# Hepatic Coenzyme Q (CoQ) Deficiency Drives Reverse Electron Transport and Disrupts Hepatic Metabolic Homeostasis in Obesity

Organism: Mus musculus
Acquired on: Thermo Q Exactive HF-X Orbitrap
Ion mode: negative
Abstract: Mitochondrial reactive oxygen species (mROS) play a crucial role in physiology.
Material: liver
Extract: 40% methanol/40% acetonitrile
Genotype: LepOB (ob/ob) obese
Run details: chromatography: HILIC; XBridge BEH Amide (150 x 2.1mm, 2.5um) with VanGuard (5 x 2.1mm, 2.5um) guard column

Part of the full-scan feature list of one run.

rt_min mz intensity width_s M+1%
1.98 599.320 3.1e5 5 36
1.98 204.858 2.7e5 8 -
1.98 151.051 2.2e5 5 -
2.00 178.815 6.4e6 7 -
2.00 176.817 3.7e6 7 -
2.00 180.813 3.2e6 7 -
2.00 222.765 2.1e6 5 -
2.00 224.763 1.6e6 5 -
2.00 202.860 9.3e5 7 -
2.00 220.767 8.2e5 5 -
2.00 80.917 7.6e5 5 -
2.00 200.862 6.5e5 7 3
2.00 78.919 6.3e5 5 -
2.00 182.811 5.2e5 7 -
2.00 226.761 3.2e5 5 -
2.00 169.850 3.0e5 7 -
2.00 167.852 2.1e5 7 -
2.00 158.870 2.1e5 7 -
2.00 291.792 1.7e5 7 -
2.02 131.071 1.9e5 7 -
2.07 201.026 3.6e5 50 7
2.07 158.910 2.4e5 11 -
2.07 101.061 2.1e5 68 -
2.07 76.970 1.8e5 14 -
2.07 180.924 1.6e5 30 -
2.09 94.981 1.1e6 30 -
2.09 172.958 7.7e5 22 -
2.09 116.929 5.7e5 25 -
2.09 245.845 4.8e5 32 -
2.09 299.006 4.7e5 40 9
2.09 269.889 3.0e5 20 -
2.09 271.888 2.6e5 22 -
2.09 99.006 2.1e5 29 -
2.09 249.841 1.6e5 32 -
2.11 142.020 4.7e5 23 -
2.11 247.843 4.7e5 30 -
2.11 223.020 2.4e5 40 9
2.11 154.948 1.6e5 22 -
2.18 232.764 6.0e5 11 -
2.18 230.766 3.9e5 13 -
2.18 234.762 3.8e5 11 -
2.18 103.957 1.7e5 10 -
2.25 197.032 1.8e6 6 6
2.25 294.930 3.2e5 6 -
2.25 296.928 2.1e5 6 -
2.27 412.117 2.6e6 7 19
2.27 295.031 2.6e5 7 -
2.30 117.056 6.3e5 7 5
2.30 99.009 3.0e5 7 4
2.30 233.030 2.7e5 12 9
2.30 145.014 1.8e5 14 5
2.30 147.030 1.7e5 7 5
2.32 173.009 1.3e6 33 6
2.32 129.020 9.5e5 15 5
2.32 254.016 9.4e5 12 6
2.32 190.036 7.1e5 14 6
2.32 111.009 4.0e5 32 5
2.32 236.005 3.2e5 12 7
2.32 347.026 2.9e5 9 13
2.32 364.052 1.7e5 10 14
2.34 112.988 4.1e5 15 5
2.34 102.020 3.5e5 13 3
2.34 290.945 2.2e5 15 5
2.39 232.764 5.8e5 10 -
2.39 234.762 3.8e5 10 -
2.39 230.766 3.5e5 10 -
2.39 112.923 2.0e5 12 -
2.42 181.051 1.6e5 6 -
2.49 226.013 1.5e6 18 6
2.49 116.973 2.6e5 29 -
2.51 71.014 2.2e6 7 3
2.51 155.874 3.0e5 16 -
2.51 144.002 2.1e5 25 -
2.51 134.047 1.9e5 9 -
2.55 167.837 1.2e6 7 -
2.57 302.066 3.7e5 7 8
2.62 171.832 1.1e6 10 -
2.62 243.062 6.2e5 7 8
2.62 197.808 1.8e5 11 -
2.64 226.997 6.8e6 25 6
2.64 169.834 2.5e6 10 -
2.64 134.895 1.9e6 18 -
2.64 167.837 1.9e6 14 -
2.64 123.902 1.5e6 32 -
2.64 99.009 3.3e5 29 4
2.64 173.829 2.1e5 18 -
2.66 142.999 4.4e6 25 -
2.66 208.986 2.4e6 24 6
2.66 279.039 1.6e6 8 10
2.69 138.860 6.5e5 39 -
2.69 260.787 2.8e5 10 -
2.71 92.928 3.5e6 10 -
2.71 144.870 1.9e6 8 -
2.71 146.867 1.9e6 8 -
2.71 130.889 1.4e6 8 10
2.71 128.892 1.3e6 8 13
2.71 148.864 6.1e5 8 -
2.71 96.922 4.3e5 9 -
2.71 208.935 2.4e5 9 -
2.71 166.018 2.2e5 7 -
2.71 164.838 2.1e5 11 -
2.71 245.013 1.7e5 7 13
2.73 94.925 2.4e6 10 -
2.73 204.825 3.0e5 8 -
2.76 162.843 1.2e6 11 -
2.76 165.837 1.2e6 11 -
2.76 163.840 1.1e6 11 -
2.76 164.840 9.7e5 11 -
2.76 221.801 6.2e5 40 -
2.76 192.959 5.3e5 17 4
2.76 262.784 4.8e5 10 -
2.76 225.796 3.6e5 40 -
2.76 268.801 3.5e5 11 -
2.76 166.835 3.4e5 11 -
2.76 264.781 3.0e5 10 -
2.76 168.914 2.7e5 15 -
2.76 202.828 2.3e5 8 -
2.76 150.887 2.0e5 13 -
2.76 152.884 2.0e5 13 -
2.76 270.798 1.9e5 11 -
2.76 266.804 1.7e5 11 -
2.78 134.866 1.5e7 40 -
2.78 132.868 1.4e7 40 -
2.78 136.863 5.4e6 40 -
2.78 125.900 5.6e5 33 4
2.78 125.899 4.1e5 32 6
2.78 96.970 2.9e5 18 -
2.78 135.895 2.2e5 17 -
2.78 144.067 1.8e5 6 -
2.78 126.904 1.7e5 10 -
2.85 103.040 4.0e5 10 4
2.85 155.874 2.7e5 18 -
2.85 139.985 2.4e5 9 17
2.88 223.799 7.3e5 40 5
2.90 124.992 2.7e6 7 2
2.90 398.101 2.0e6 5 19
2.92 157.037 3.0e6 7 4
2.92 97.004 2.8e5 7 -
2.92 114.031 2.4e5 7 -
2.92 239.040 1.9e5 5 -
3.01 174.993 3.9e5 40 -
3.04 156.912 5.1e5 34 2
3.04 247.843 4.4e5 34 -
3.04 245.845 4.0e5 34 4
3.04 299.006 3.2e5 39 -
3.04 99.007 2.1e5 36 -
3.18 158.911 1.9e5 34 -
3.20 232.764 1.4e6 31 -
3.20 234.762 9.7e5 27 -
3.20 230.766 7.7e5 74 -
3.20 236.759 2.8e5 27 -
3.20 112.923 2.7e5 34 -
3.30 267.074 1.7e5 7 10
3.34 254.982 1.5e6 7 6
3.44 188.921 7.5e5 15 -
3.48 187.042 5.6e5 7 5
3.51 89.025 6.0e7 10 0
3.51 201.038 3.5e6 10 6
3.51 90.028 2.1e6 10 1
3.51 171.028 1.9e6 12 4
3.51 247.014 6.7e5 11 7
3.51 275.856 4.3e5 11 5
3.51 221.012 3.0e5 7 -
3.51 240.978 2.8e5 11 8
3.51 277.024 2.4e5 10 8
3.51 313.052 2.4e5 7 11
3.51 87.009 2.0e5 10 -
3.51 177.957 1.9e5 12 4
3.51 307.035 1.7e5 7 8
3.51 243.968 1.7e5 8 -
3.51 279.851 1.6e5 11 -
3.53 103.040 1.2e6 10 4
3.53 151.026 8.5e5 5 5
3.53 129.017 1.7e5 14 3
3.55 186.923 1.4e6 15 3
3.55 190.918 1.7e5 15 -
3.64 189.041 3.6e5 8 7
3.73 203.083 6.4e5 7 11
3.73 180.957 2.4e5 45 -
3.73 269.890 2.1e5 40 -
3.73 158.910 1.7e5 21 -
3.75 172.958 6.9e5 50 -
3.75 156.912 4.5e5 40 -
3.75 223.020 2.1e5 46 -
3.80 218.104 2.4e5 7 9
3.83 119.035 2.6e5 14 3
3.83 112.923 2.4e5 40 -
3.83 271.888 1.8e5 42 -
3.85 164.072 1.3e6 10 9
3.87 247.843 4.1e5 39 -
4.04 130.088 3.0e6 11 7
4.04 212.091 3.0e5 11 9
4.11 245.845 3.7e5 72 -
4.13 75.009 2.2e5 7 -
4.18 119.035 4.1e5 7 4
4.25 182.032 2.4e6 6 5
4.25 181.029 4.0e5 4 -
4.25 139.026 2.6e5 6 -
4.25 259.013 2.5e5 6 -
4.25 279.931 2.0e5 6 -
4.27 204.971 2.0e5 10 -
4.30 128.035 1.0e6 7 5
4.30 99.006 4.0e5 14 2
4.30 181.010 2.3e5 14 -
4.30 217.083 2.1e5 6 -
4.32 94.981 1.0e6 73 -
4.32 146.046 5.6e5 7 4
4.32 151.061 3.4e5 8 4
4.32 194.906 2.7e5 18 -
4.32 76.970 1.7e5 46 -
4.32 154.948 1.6e5 50 -
4.34 105.019 1.8e5 7 -
4.36 164.000 1.9e5 6 -
4.41 124.032 2.0e5 4 -
4.43 126.012 3.3e5 4 -
4.43 521.033 1.7e5 10 11
4.43 123.983 1.6e5 7 -
4.45 249.022 2.0e6 10 4
4.45 125.007 3.7e5 15 -
4.45 124.033 2.1e5 6 -
4.45 499.052 1.9e5 9 11
4.47 126.012 3.1e5 5 -
4.47 123.982 2.3e5 11 -
4.49 187.073 1.1e6 12 7
4.49 147.947 3.1e5 117 5
4.49 103.957 1.7e5 42 -
4.51 130.087 2.4e6 12 6
4.51 124.032 2.0e5 6 -
4.53 176.093 2.7e5 10 8
4.59 186.104 1.2e6 119 -
4.59 101.061 2.3e5 104 -
4.59 230.766 1.7e5 22 -
4.68 194.906 1.7e5 18 -
4.75 172.958 6.8e5 25 -
4.75 154.947 1.6e5 26 -
4.80 136.863 1.0e6 30 -
4.84 174.954 1.7e5 20 -
4.92 123.982 1.9e5 10 -
4.94 134.866 4.5e6 41 -
4.94 271.004 2.2e6 52 4
4.94 206.011 8.1e5 51 6
4.94 123.902 6.3e5 86 -
4.94 297.973 5.7e5 30 2
4.94 281.997 4.9e5 28 8
4.94 126.012 3.7e5 12 -
4.94 125.900 2.7e5 68 8
4.94 125.899 1.8e5 68 12
4.94 375.950 1.7e5 21 -
4.94 418.001 1.6e5 51 -
5.03 79.957 1.1e6 29 -
5.06 123.982 2.4e5 12 -
5.08 125.007 4.2e5 15 -
5.10 124.007 5.4e7 29 0
5.10 249.022 1.8e6 17 4
5.10 125.011 1.3e6 29 -
5.12 124.033 1.9e5 10 -
5.14 123.982 2.5e5 14 -
5.14 125.005 2.0e5 15 -
5.16 135.030 7.0e5 21 4
5.16 222.135 1.6e5 7 7
5.18 334.082 1.8e5 8 10
5.21 119.976 1.6e5 9 -
5.23 172.958 8.9e5 12 -
5.23 180.067 4.5e5 7 -
5.23 201.026 2.3e5 87 7
5.23 154.948 2.1e5 12 -
5.32 98.972 4.6e5 17 -
5.32 174.993 4.6e5 19 4
5.32 218.007 3.9e5 111 -
5.32 194.906 3.3e5 11 -
5.32 99.007 1.9e5 12 -
5.32 232.764 1.7e5 16 -
5.36 136.863 2.0e6 24 -
5.39 116.072 2.0e6 7 5
5.39 242.052 5.5e5 11 6
5.39 198.075 1.8e5 7 -
5.41 217.003 6.9e6 111 -
5.41 134.866 5.7e6 33 -
5.41 132.868 5.2e6 75 -
5.41 156.912 7.6e5 19 -
5.41 296.135 4.5e5 7 11
5.41 112.923 3.8e5 19 -
5.41 223.020 3.0e5 40 -
5.41 138.860 2.7e5 73 -
5.41 158.910 2.3e5 8 -
5.41 114.921 1.6e5 19 -
5.43 215.033 4.1e6 16 6
5.43 264.073 3.0e5 14 14
5.46 187.073 1.4e6 7 6
5.46 223.799 2.8e5 16 -
5.46 181.072 2.5e5 7 -
5.54 179.056 2.1e7 13 7
5.54 89.025 6.2e6 14 3
5.54 113.025 5.8e6 13 5
5.54 101.025 4.2e6 13 4
5.54 71.014 4.0e6 13 3
5.54 161.046 3.9e6 14 7
5.54 239.077 3.8e6 13 8
5.54 143.035 3.0e6 13 6
5.54 119.035 2.9e6 14 4
5.54 359.120 1.9e6 13 13
5.54 131.035 1.1e6 13 5
5.54 87.009 8.5e5 13 3
5.54 85.030 8.4e5 13 4
5.54 149.046 6.7e5 13 5
5.54 95.014 3.9e5 13 6
5.54 401.076 2.1e5 12 12
5.54 321.080 1.7e5 16 -
5.54 383.065 1.6e5 9 11
5.56 366.109 2.6e5 13 -
5.56 221.801 2.5e5 19 -
5.56 125.025 2.4e5 13 5
5.56 72.993 1.7e5 13 -
5.58 135.030 3.9e6 16 4
5.58 367.105 1.3e6 13 12
5.58 158.911 2.4e5 12 -
5.58 311.110 1.7e5 5 10
5.60 299.006 5.0e5 41 -
5.63 114.056 7.2e5 7 4
5.67 123.902 7.9e5 15 1
5.70 125.018 6.7e5 6 4
5.70 116.929 6.5e5 40 -
5.70 94.981 6.3e5 14 -
5.70 96.976 5.0e5 52 -
5.72 172.958 6.7e5 14 -
5.76 194.906 3.1e5 11 -
5.81 134.866 4.7e6 5 -
5.81 132.868 4.2e6 5 -
5.81 136.863 1.7e6 5 -
5.81 98.972 8.5e5 15 -
5.81 99.006 1.9e5 17 -
5.81 156.913 1.8e5 8 -
5.86 119.017 7.4e5 6 2
5.86 179.038 2.6e5 6 -
5.86 156.024 2.1e5 6 -
5.90 156.991 6.0e7 7 5
5.90 352.945 6.5e6 5 8
5.90 450.922 3.6e6 5 11
5.90 254.968 3.1e6 5 6
5.90 548.899 1.4e6 5 -
5.90 336.971 8.5e5 7 10
5.90 434.948 6.2e5 7 12
5.90 646.876 5.7e5 5 -
5.90 238.994 5.3e5 8 6
5.90 314.980 5.2e5 10 7
5.90 550.897 4.6e5 5 -
5.90 408.911 4.3e5 5 8
5.90 310.934 4.1e5 7 -
5.90 412.957 3.3e5 7 11
5.90 532.925 3.1e5 7 -
5.90 648.874 2.5e5 5 -
5.90 510.934 2.1e5 5 18
5.90 506.888 1.9e5 5 -
5.99 135.030 3.1e6 7 4
5.99 123.902 6.2e5 21 -
6.01 136.863 2.7e6 18 -
6.01 138.860 2.9e5 18 -
6.01 125.900 2.2e5 20 -
6.04 94.981 6.6e5 18 -
6.07 223.799 1.9e5 15 9
6.13 174.993 4.6e5 20 4
6.13 194.906 2.1e5 14 -
6.16 108.013 3.4e5 7 -
6.20 234.762 2.7e5 12 -
6.23 98.972 8.1e5 8 -
6.23 116.929 4.7e5 15 -
6.23 232.764 4.6e5 12 -
6.23 247.843 2.8e5 18 -
6.23 245.845 2.8e5 18 -
6.23 230.766 2.7e5 12 -
6.23 154.948 1.8e5 12 -
6.25 172.958 7.6e5 20 -
6.25 96.976 5.6e5 10 -
6.27 158.910 6.2e5 6 -
6.30 469.029 3.3e6 4 11
6.30 551.032 1.5e6 4 -
6.30 633.036 8.1e5 4 -
6.30 136.967 2.5e5 10 -
6.30 127.001 2.1e5 6 -
6.32 141.017 9.9e7 6 5
6.32 305.023 1.1e7 5 8
6.32 223.020 9.0e6 5 6
6.32 170.044 6.9e6 5 5
6.32 387.026 6.7e6 4 11
6.32 119.017 1.8e6 5 2
6.32 334.050 1.3e6 4 8
6.32 299.006 9.5e5 11 7
6.32 252.047 7.9e5 4 7
6.32 180.957 7.7e5 10 5
6.32 179.038 6.3e5 5 -
6.32 99.006 6.2e5 12 -
6.32 181.010 6.0e5 6 -
6.32 381.009 4.9e5 6 9
6.32 345.016 4.6e5 6 8
6.32 263.013 4.5e5 6 -
6.32 245.043 3.4e5 11 -
6.32 463.012 2.2e5 6 17
6.32 427.019 2.0e5 6 12
6.32 410.987 1.7e5 6 -
6.34 199.070 2.5e6 5 -
